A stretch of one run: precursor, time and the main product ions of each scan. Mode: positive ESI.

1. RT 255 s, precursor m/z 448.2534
> 50 % | 431.197
15–50 % | 99.011; 115.034; 169.047; 318.211; 413.211; 430.240
≤ 15 % | 97.110; 101.063; 109.003; 111.084; 113.099; 123.112; 125.047; 139.114; 141.058; 153.123; 157.096; 171.052; 187.100; 204.109; 371.166; 381.283; 385.305; 388.325; 397.240; 403.216; 429.393

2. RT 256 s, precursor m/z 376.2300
> 50 % | 157.080; 359.201
15–50 % | 99.065; 341.179
≤ 15 % | 95.090; 97.068; 111.124; 113.149; 115.104; 123.123; 137.167; 141.148; 142.176; 155.200; 165.156; 169.112; 171.145; 211.219; 229.155; 246.242; 299.216; 301.170; 313.164; 316.219; 317.228; 325.195; 331.250; 339.866

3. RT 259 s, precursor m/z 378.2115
> 50 % | 99.074; 113.142; 360.301; 361.199
15–50 % | 94.909; 101.068; 111.128; 115.145; 123.136; 137.126; 141.145; 157.102; 231.098; 248.244; 343.219
≤ 15 % | 142.124; 171.199; 173.134; 232.239; 287.297; 290.162; 311.307; 316.292; 318.262; 332.072; 342.310; 359.108; 363.242

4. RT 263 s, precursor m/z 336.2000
> 50 % | 318.206; 336.203
15–50 % | 222.208; 319.123
≤ 15 % | 97.086; 99.110; 101.124; 111.140; 115.084; 131.076; 157.195; 164.141; 178.126; 182.185; 189.168; 191.023; 204.145; 206.190; 248.211; 269.189; 276.188; 278.236; 285.320; 290.257; 294.162; 300.148; 301.253; 308.267

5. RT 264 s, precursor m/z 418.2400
> 50 % | 401.190
15–50 % | 341.156; 383.156; 400.421
≤ 15 % | 97.128; 101.118; 109.110; 111.100; 112.990; 115.044; 123.137; 125.061; 127.095; 139.060; 141.073; 153.001; 157.161; 169.138; 171.056; 227.149; 288.220; 330.244; 337.255; 355.118; 358.115; 373.306; 374.292; 399.426

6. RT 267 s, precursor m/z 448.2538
> 50 % | 430.500; 431.278
15–50 % | 99.049; 115.105; 123.074; 157.061; 169.082; 204.102; 318.278; 413.234
≤ 15 % | 97.084; 101.083; 111.068; 113.128; 125.025; 127.061; 139.084; 141.074; 155.121; 165.080; 171.118; 187.123; 371.233; 381.208; 385.304; 388.263; 403.283; 429.431

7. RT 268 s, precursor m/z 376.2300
> 50 % | 157.035; 359.185
15–50 % | 99.068; 341.181; 358.397
≤ 15 % | 97.056; 109.144; 111.097; 113.137; 115.023; 123.154; 125.033; 127.112; 141.043; 155.181; 167.084; 169.081; 171.106; 215.067; 229.161; 246.203; 299.198; 301.280; 313.233; 316.320; 317.225; 325.232; 340.153

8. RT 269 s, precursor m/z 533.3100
> 50 % | 515.277; 516.293; 524.901
15–50 % | 343.194; 403.260; 445.321; 473.371; 475.346; 498.421
≤ 15 % | 255.109; 289.207; 291.210; 345.265; 360.244; 387.217; 389.445; 391.315; 401.345; 405.276; 419.294; 429.358; 433.440; 456.407; 459.357; 471.547; 489.411; 497.591; 527.216

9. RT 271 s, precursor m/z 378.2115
> 50 % | 99.134; 360.343; 361.178
15–50 % | 97.089; 111.078; 112.997; 115.107; 123.140; 141.113; 157.117; 171.106; 248.262; 301.046; 343.077
≤ 15 % | 95.107; 109.052; 125.077; 139.148; 142.097; 153.141; 155.189; 185.169; 246.232; 257.067; 290.295; 318.244; 320.242; 359.410

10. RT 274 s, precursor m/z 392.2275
> 50 % | 374.304; 375.191
15–50 % | 99.018; 113.056; 115.091; 157.088; 357.246
≤ 15 % | 97.081; 101.069; 109.142; 111.104; 123.041; 125.130; 139.163; 141.144; 149.055; 185.041; 261.183; 262.227; 280.299; 315.083; 325.278; 329.137; 332.282; 333.154; 341.216; 356.332; 384.242

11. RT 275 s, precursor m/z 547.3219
> 50 % | 529.430; 530.369
15–50 % | 417.342; 449.099; 459.443; 486.862; 487.484; 489.291; 501.384; 511.216; 512.366; 528.683
≤ 15 % | 239.133; 277.191; 303.006; 341.268; 343.262; 357.312; 377.308; 403.197; 415.257; 427.118; 470.404; 471.436; 473.403; 485.500; 503.465; 538.363

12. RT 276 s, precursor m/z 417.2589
> 50 % | 401.163
15–50 % | 383.062; 400.116
≤ 15 % | 97.103; 99.031; 101.084; 109.132; 111.075; 113.119; 123.030; 125.138; 139.015; 153.060; 155.148; 157.045; 167.142; 169.147; 188.228; 209.211; 227.151; 288.271; 341.166; 343.215; 355.285; 358.240; 367.258; 373.036; 374.205

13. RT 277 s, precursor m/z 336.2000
> 50 % | 318.180
15–50 % | 319.235
≤ 15 % | 95.073; 99.087; 111.096; 115.047; 123.141; 125.143; 131.092; 137.127; 138.150; 139.108; 164.018; 166.175; 189.143; 207.091; 209.217; 218.182; 222.168; 236.132; 248.233; 273.146; 274.191; 276.112; 278.268; 285.131; 290.259; 300.314

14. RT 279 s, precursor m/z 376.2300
> 50 % | 157.049; 359.197
15–50 % | 99.044; 341.071; 358.229
≤ 15 % | 97.122; 109.122; 111.082; 112.990; 115.073; 123.144; 125.122; 127.065; 139.069; 141.161; 169.077; 171.180; 183.058; 215.111; 229.096; 246.182; 299.054; 301.152; 313.122; 316.087; 325.267; 331.270; 357.250

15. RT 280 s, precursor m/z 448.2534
> 50 % | 431.229
15–50 % | 99.041; 113.086; 115.072; 157.158; 169.067; 318.270; 413.119; 430.345
≤ 15 % | 97.078; 109.069; 111.023; 123.127; 125.076; 127.092; 141.101; 165.180; 171.165; 187.152; 204.222; 243.108; 301.261; 371.138; 381.299; 385.290; 388.293; 403.323; 429.317

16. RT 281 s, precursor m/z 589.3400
> 50 % | 459.326; 571.373; 572.447
15–50 % | 385.146; 401.077; 491.139; 501.330; 529.277; 531.322; 545.224; 553.440; 554.369; 570.679
≤ 15 % | 255.254; 273.117; 285.199; 289.156; 327.298; 329.257; 345.259; 373.250; 415.271; 419.180; 445.294; 475.225; 512.320; 513.419; 527.420

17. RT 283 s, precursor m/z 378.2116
> 50 % | 97.090; 99.069; 113.042; 115.146; 360.407; 361.157
15–50 % | 85.073; 109.115; 111.151; 123.157; 141.062; 142.104; 155.182; 157.024; 159.037; 248.169; 315.254; 318.225; 343.171
≤ 15 % | 125.068; 131.108; 137.151; 138.974; 153.013; 169.168; 231.107; 290.211; 327.224

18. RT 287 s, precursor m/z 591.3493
> 50 % | 573.415; 574.433
15–50 % | 461.271; 531.288; 533.357; 556.406; 572.715
≤ 15 % | 289.192; 329.320; 345.162; 347.272; 361.432; 387.399; 401.192; 403.314; 405.298; 417.030; 421.276; 433.374; 471.223; 487.393; 491.218; 493.341; 503.399; 515.359; 545.394; 547.278; 555.499

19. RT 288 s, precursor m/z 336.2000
> 50 % | 318.267
15–50 % | 301.152; 319.236
≤ 15 % | 95.086; 97.125; 99.105; 101.141; 121.092; 123.143; 137.126; 138.084; 157.067; 178.061; 179.154; 192.112; 222.240; 232.286; 248.270; 274.285; 276.236; 278.162; 279.294; 285.240; 290.238; 292.144; 300.229; 302.156; 308.067

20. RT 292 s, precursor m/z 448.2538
> 50 % | 431.260
15–50 % | 97.069; 99.064; 115.065; 157.114; 169.118; 318.207; 413.251; 430.387
≤ 15 % | 101.066; 109.066; 113.066; 123.135; 125.044; 127.032; 137.071; 141.179; 187.047; 204.146; 228.984; 243.117; 301.240; 371.121; 381.310; 385.275; 403.251; 412.406; 429.425

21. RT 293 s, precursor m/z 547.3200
> 50 % | 529.418; 530.312
15–50 % | 417.240; 487.333; 512.322; 528.574
≤ 15 % | 123.080; 245.203; 293.192; 303.241; 309.043; 333.241; 359.243; 365.274; 375.144; 427.244; 447.347; 449.364; 459.414; 470.496; 471.396; 473.310; 489.291; 501.381; 502.368; 503.390; 511.372; 538.619

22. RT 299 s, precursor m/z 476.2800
> 50 % | 459.250
15–50 % | 441.143; 458.470
≤ 15 % | 99.035; 111.065; 113.033; 123.128; 137.071; 139.048; 141.107; 157.151; 169.174; 171.071; 181.222; 215.044; 232.084; 271.118; 303.281; 346.193; 387.315; 399.214; 401.195; 409.293; 413.281; 416.209; 420.322; 423.216; 457.488

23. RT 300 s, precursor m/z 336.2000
> 50 % | 318.284; 319.167
15–50 % | 123.088; 222.218; 248.280; 301.287
≤ 15 % | 79.087; 95.026; 97.048; 111.138; 124.166; 131.139; 137.164; 155.108; 157.189; 169.201; 191.205; 206.181; 209.219; 232.263; 236.241; 259.162; 262.307; 276.197; 290.349; 294.259; 300.226; 308.139

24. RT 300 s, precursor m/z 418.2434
> 50 % | 97.065; 113.060; 123.080; 305.134; 401.303
15–50 % | 108.909; 109.005; 109.101; 122.022; 123.116; 137.096; 373.240; 397.850

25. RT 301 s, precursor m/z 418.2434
> 50 % | 401.287
15–50 % | 359.286; 383.356; 402.243
≤ 15 % | 99.060; 111.091; 123.156; 127.048; 157.191; 233.158; 235.184; 251.237; 275.200; 289.261; 291.245; 293.260; 305.127; 319.211; 331.278; 345.324; 357.357; 361.308; 363.242; 373.208; 375.325; 377.382; 384.273; 391.416

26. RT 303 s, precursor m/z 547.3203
> 50 % | 529.425
15–50 % | 417.260; 487.317; 489.305; 512.330; 528.596; 530.328
≤ 15 % | 123.125; 262.218; 271.175; 343.233; 347.315; 359.302; 373.301; 403.339; 416.433; 431.335; 433.307; 449.218; 459.245; 470.262; 471.393; 473.406; 485.404; 503.340; 511.340; 538.186; 538.924

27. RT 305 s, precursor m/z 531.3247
> 50 % | 513.287; 514.370
15–50 % | 401.278; 443.350; 471.286; 473.380; 495.436; 496.285
≤ 15 % | 181.198; 211.162; 255.133; 271.164; 325.271; 327.242; 341.265; 343.259; 369.170; 373.332; 385.221; 399.283; 415.351; 431.265; 454.363; 455.423; 457.406; 485.530; 487.454; 499.409

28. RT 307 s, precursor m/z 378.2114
> 50 % | 97.100; 99.046; 113.065; 115.054; 157.093; 248.192; 360.306; 361.141
15–50 % | 109.133; 111.028; 123.013; 137.134; 141.094; 155.161; 181.125; 290.253; 315.306; 318.198; 343.259
≤ 15 % | 83.103; 95.125; 125.063; 139.105; 142.160; 151.122; 171.142; 289.280; 342.320

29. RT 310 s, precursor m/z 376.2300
> 50 % | 157.143; 359.160
15–50 % | 99.014; 341.080; 358.317
≤ 15 % | 97.011; 101.066; 111.123; 113.048; 115.092; 123.102; 125.088; 139.077; 141.141; 153.113; 155.155; 169.086; 171.094; 213.193; 215.193; 246.251; 271.189; 299.255; 301.027; 313.185; 316.219; 325.235; 331.259

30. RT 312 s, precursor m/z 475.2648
> 50 % | 459.236
15–50 % | 458.345
≤ 15 % | 99.114; 109.070; 111.041; 113.064; 123.045; 137.158; 139.121; 141.145; 157.130; 169.079; 181.149; 215.125; 232.180; 303.210; 329.249; 346.220; 399.253; 401.096; 409.353; 413.234; 416.371; 420.215; 425.345; 440.247; 441.302; 457.345

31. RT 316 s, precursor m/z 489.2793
> 50 % | 471.348; 472.266
15–50 % | 359.285; 429.350; 431.237; 454.334; 480.863
≤ 15 % | 123.116; 271.167; 285.159; 299.197; 303.223; 315.282; 351.204; 375.241; 389.165; 391.240; 399.150; 401.301; 412.355; 425.320; 443.428; 444.353; 445.349; 447.337; 453.362; 461.296; 470.337

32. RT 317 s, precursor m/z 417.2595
> 50 % | 401.232
15–50 % | 99.032; 383.208; 400.445
≤ 15 % | 97.119; 101.094; 109.105; 111.130; 113.088; 123.166; 125.101; 127.088; 137.145; 139.166; 141.174; 155.111; 157.091; 165.151; 169.070; 171.154; 227.136; 288.246; 341.211; 355.251; 358.325; 367.272; 373.372; 382.299

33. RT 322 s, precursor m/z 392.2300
> 50 % | 374.312; 375.209
15–50 % | 97.091; 99.084; 113.131; 157.116; 357.146; 373.439
≤ 15 % | 101.078; 111.148; 115.156; 123.151; 125.147; 127.157; 131.073; 139.139; 141.098; 149.010; 150.169; 169.121; 181.072; 262.220; 278.329; 279.226; 329.204; 332.379; 341.126; 356.078

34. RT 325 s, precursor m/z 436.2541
> 50 % | 418.359; 419.227
15–50 % | 97.037; 99.039; 113.029; 123.120; 157.087; 376.359; 401.246; 417.320
≤ 15 % | 109.085; 111.077; 115.134; 137.172; 141.075; 155.165; 229.081; 248.266; 305.111; 306.210; 321.187; 347.305; 348.279; 373.435; 377.185; 378.228; 390.412; 400.350

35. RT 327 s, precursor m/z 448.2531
> 50 % | 431.221
15–50 % | 99.032; 113.041; 115.123; 157.068; 169.122; 318.200; 413.261; 430.322
≤ 15 % | 97.062; 101.066; 109.130; 111.114; 125.038; 127.106; 137.163; 139.135; 141.152; 153.147; 187.114; 204.176; 290.258; 371.296; 385.319; 388.301; 397.319; 403.357; 429.438

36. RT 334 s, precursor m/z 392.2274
> 50 % | 374.293; 375.154
15–50 % | 97.053; 99.040; 112.971; 115.156; 123.080; 157.031; 357.145
≤ 15 % | 101.064; 109.090; 111.083; 125.119; 127.028; 139.152; 149.049; 152.880; 171.110; 262.216; 304.142; 318.277; 329.292; 332.180; 333.188; 334.318; 347.270; 356.299; 373.301

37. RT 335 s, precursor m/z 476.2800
> 50 % | 459.296
15–50 % | 420.339; 441.147; 458.466
≤ 15 % | 109.074; 111.140; 113.110; 123.027; 125.058; 137.106; 139.051; 141.121; 155.110; 156.996; 181.206; 215.126; 270.958; 329.341; 345.308; 346.288; 399.265; 401.271; 413.320; 416.032; 418.407; 419.331; 425.295; 457.358

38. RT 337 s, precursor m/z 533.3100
> 50 % | 515.313; 516.385
15–50 % | 403.302; 445.324; 473.286; 475.339; 524.806
≤ 15 % | 255.300; 343.277; 345.222; 360.269; 361.279; 363.309; 375.200; 401.332; 417.401; 419.237; 421.237; 433.270; 435.200; 456.418; 457.376; 459.320; 471.462; 487.408; 489.334; 497.406; 498.434

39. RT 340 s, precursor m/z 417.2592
> 50 % | 401.225
15–50 % | 341.206; 383.192; 400.414
≤ 15 % | 97.079; 99.035; 109.131; 111.092; 113.087; 115.096; 123.108; 125.145; 137.177; 139.139; 141.060; 155.092; 157.100; 169.119; 212.993; 227.075; 288.274; 299.116; 355.190; 358.210; 365.210; 373.296; 382.033; 399.343

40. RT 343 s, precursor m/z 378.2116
> 50 % | 360.311; 361.204
15–50 % | 97.074; 99.061; 111.083; 113.110; 115.044; 123.150; 137.167; 141.173; 142.087; 153.111; 157.085; 248.051; 343.250
≤ 15 % | 85.024; 109.115; 125.067; 151.138; 155.171; 159.118; 171.171; 231.069; 314.074; 318.268; 319.179; 327.245; 359.142

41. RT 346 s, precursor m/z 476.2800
> 50 % | 459.255
15–50 % | 420.221; 441.202; 458.439
≤ 15 % | 99.040; 109.134; 111.066; 113.108; 123.067; 138.913; 156.992; 169.144; 179.154; 181.171; 215.075; 232.086; 329.253; 346.202; 364.225; 399.161; 401.272; 413.321; 416.058; 417.163; 419.278; 425.233; 440.534; 457.375

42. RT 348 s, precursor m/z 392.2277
> 50 % | 374.307; 375.167
15–50 % | 97.045; 99.019; 113.051; 157.150; 357.275
≤ 15 % | 101.133; 109.140; 111.100; 115.133; 123.027; 125.003; 127.141; 131.016; 149.105; 167.100; 169.124; 171.066; 262.267; 280.301; 329.179; 332.269; 333.265; 334.318; 341.296; 346.292; 356.377

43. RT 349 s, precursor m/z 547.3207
> 50 % | 529.455; 530.340
15–50 % | 417.263; 459.311; 487.132; 528.742
≤ 15 % | 229.244; 342.263; 347.256; 359.168; 361.339; 373.284; 387.322; 403.275; 415.341; 427.317; 431.394; 443.291; 447.164; 449.220; 471.339; 485.356; 489.242; 501.382; 503.333; 511.289; 512.258; 538.250

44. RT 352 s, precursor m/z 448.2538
> 50 % | 431.215
15–50 % | 115.015; 157.137; 169.141; 318.219; 413.209; 430.354
≤ 15 % | 97.132; 101.041; 109.044; 111.058; 113.036; 123.110; 125.093; 137.077; 141.056; 167.190; 171.088; 187.152; 204.179; 290.133; 301.114; 371.129; 381.284; 385.214; 403.350; 412.369; 429.358

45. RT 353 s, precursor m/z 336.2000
> 50 % | 318.200
15–50 % | 276.254; 319.166
≤ 15 % | 95.067; 101.059; 115.084; 121.120; 123.154; 131.012; 138.129; 141.074; 164.156; 169.119; 177.079; 195.199; 220.121; 222.085; 248.241; 262.320; 273.148; 278.334; 280.294; 290.280; 291.293; 292.306; 294.152; 300.221; 301.261

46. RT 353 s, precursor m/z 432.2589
> 50 % | 415.252
15–50 % | 414.487
≤ 15 % | 97.041; 99.063; 109.094; 111.076; 113.120; 115.131; 123.084; 125.079; 127.043; 141.147; 153.106; 157.064; 167.182; 169.072; 171.217; 285.234; 302.226; 321.048; 355.286; 357.289; 369.161; 381.250; 387.205; 397.120; 413.417; 415.854

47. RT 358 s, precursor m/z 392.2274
> 50 % | 374.289; 375.215
15–50 % | 97.112; 99.041; 113.058; 114.958; 157.068; 357.186; 373.339
≤ 15 % | 109.087; 111.098; 123.069; 127.107; 141.074; 149.071; 150.088; 166.982; 171.190; 262.215; 280.245; 315.288; 329.097; 332.318; 333.287; 341.226; 346.278; 348.173; 356.243

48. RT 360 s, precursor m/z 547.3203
> 50 % | 529.481; 530.361
15–50 % | 417.296; 487.368; 528.813
≤ 15 % | 123.039; 225.119; 319.095; 357.329; 361.235; 403.299; 415.407; 419.347; 433.228; 447.303; 459.318; 470.373; 471.400; 473.280; 485.537; 488.690; 489.427; 501.458; 503.415; 511.395; 512.412; 538.253; 538.981

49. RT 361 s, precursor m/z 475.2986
> 50 % | 459.289
15–50 % | 420.274; 441.201; 458.335
≤ 15 % | 99.084; 111.063; 113.117; 115.116; 123.036; 137.122; 139.096; 157.012; 169.170; 181.045; 215.209; 232.272; 329.235; 346.320; 363.258; 364.263; 399.298; 401.232; 413.285; 416.404; 419.269; 425.339; 431.380; 457.370

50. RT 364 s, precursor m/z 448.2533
> 50 % | 431.262
15–50 % | 97.053; 99.107; 109.150; 115.095; 123.055; 141.096; 169.096; 318.302; 403.273; 413.231; 429.367; 430.384
≤ 15 % | 111.046; 113.123; 125.103; 157.133; 171.122; 203.982; 229.186; 289.268; 290.299; 301.267; 371.280; 381.271; 385.203; 388.266; 397.308

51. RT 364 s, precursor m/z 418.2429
> 50 % | 363.202; 401.287
15–50 % | 402.239
≤ 15 % | 123.153; 137.101; 149.092; 191.117; 235.154; 275.122; 291.305; 293.223; 303.288; 305.218; 317.122; 319.212; 321.239; 331.371; 342.267; 347.325; 359.123; 361.231; 373.389; 375.250; 377.270; 383.247; 384.277; 391.384; 410.770

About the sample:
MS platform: LTQ Velos ETD
This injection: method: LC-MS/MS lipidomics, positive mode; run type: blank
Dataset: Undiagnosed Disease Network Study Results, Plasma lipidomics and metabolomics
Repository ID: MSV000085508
